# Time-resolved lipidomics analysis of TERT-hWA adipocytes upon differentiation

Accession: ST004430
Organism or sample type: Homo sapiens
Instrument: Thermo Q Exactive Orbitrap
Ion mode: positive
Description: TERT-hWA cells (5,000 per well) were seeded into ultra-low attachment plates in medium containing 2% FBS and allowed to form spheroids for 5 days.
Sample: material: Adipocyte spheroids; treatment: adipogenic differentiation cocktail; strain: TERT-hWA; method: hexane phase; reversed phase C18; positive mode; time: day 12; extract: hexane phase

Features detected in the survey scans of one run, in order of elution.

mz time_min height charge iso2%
252.181 31.55 6.0e4 - -
322.869 31.55 5.8e4 - -
500.244 31.55 5.3e4 - -
255.232 31.60 1.7e5 - -
276.879 31.60 8.9e4 - -
478.179 31.60 7.6e4 - -
277.178 31.60 5.5e4 - -
257.211 31.60 3.9e4 - -
301.901 31.64 1.2e5 - -
267.121 31.64 9.9e4 - -
463.132 31.64 5.6e4 - -
284.222 31.64 4.7e4 - -
666.688 31.68 5.4e4 - -
429.844 31.68 5.1e4 - -
260.150 31.68 4.8e4 - -
287.147 31.68 4.5e4 - -
488.396 31.68 4.2e4 - -
686.440 31.73 1.0e5 - -
283.176 31.73 6.6e4 - -
464.293 31.73 6.2e4 - -
327.179 31.73 5.7e4 - -
364.234 31.73 4.9e4 - -
493.445 31.73 4.6e4 - -
469.330 31.77 1.5e5 - -
255.121 31.77 6.7e4 - -
752.792 31.77 5.6e4 - -
585.477 31.77 4.9e4 - -
761.222 31.77 4.3e4 - -
410.857 31.82 2.6e5 - -
350.988 31.82 1.7e5 - -
308.207 31.82 5.3e4 - -
369.189 31.82 5.1e4 - -
385.184 31.82 5.0e4 - -
336.202 31.82 4.6e4 - -
416.374 31.86 5.2e4 - -
272.222 31.86 5.0e4 - -
378.901 31.86 5.0e4 - -
273.185 31.91 2.5e5 - -
284.994 31.91 1.2e5 - -
750.794 31.91 9.0e4 - -
429.262 31.91 6.8e4 - -
439.873 31.91 6.4e4 - -
568.326 31.91 5.2e4 - -
588.553 31.91 5.1e4 - -
361.856 31.91 4.4e4 - -
538.801 31.95 6.4e4 - -
304.176 31.95 5.0e4 - -
368.426 31.95 4.8e4 - -
565.819 31.95 4.1e4 - -
302.145 31.99 3.7e5 - -
342.869 31.99 2.4e5 - -
604.791 31.99 6.4e4 - -
520.437 31.99 5.3e4 - -
822.752 31.99 4.3e4 - -
341.267 31.99 4.0e4 - -
267.172 32.04 3.0e5 - -
480.842 32.04 1.5e5 - -
253.142 32.04 8.1e4 - -
615.488 32.04 6.9e4 - -
748.855 32.04 6.0e4 - -
498.401 32.04 5.5e4 - -
286.202 32.04 5.4e4 - -
279.194 32.04 4.5e4 - -
348.991 32.08 1.8e5 - -
369.888 32.08 1.7e5 - -
567.322 32.08 1.3e5 - -
338.269 32.08 1.3e5 - -
251.163 32.08 1.0e5 - -
309.131 32.08 4.9e4 - -
295.116 32.08 4.4e4 - -
546.915 32.08 4.3e4 - -
329.158 32.13 8.7e4 - -
331.223 32.13 8.4e4 - -
442.303 32.13 8.3e4 - -
434.781 32.13 6.2e4 - -
478.928 32.13 5.4e4 - -
290.160 32.13 5.4e4 - -
291.194 32.13 5.0e4 - -
672.778 32.13 4.9e4 - -
701.256 32.13 4.8e4 - -
307.189 32.13 4.8e4 - -
300.217 32.13 4.6e4 - -
555.177 32.13 4.0e4 - -
685.437 32.17 2.0e5 - -
546.832 32.17 2.0e5 - -
430.244 32.17 8.2e4 - -
421.889 32.17 6.2e4 - -
311.295 32.17 4.6e4 - -
283.116 32.22 6.0e4 - -
326.342 32.22 5.3e4 - -
389.347 32.22 5.2e4 - -
385.184 32.22 4.6e4 - -
736.544 32.22 4.4e4 - -
267.196 32.26 3.1e5 - -
554.463 32.26 3.0e5 - -
425.215 32.26 1.2e5 - -
420.969 32.26 9.1e4 - -
327.142 32.26 8.1e4 - -
468.816 32.26 8.0e4 - -
257.100 32.26 6.9e4 - -
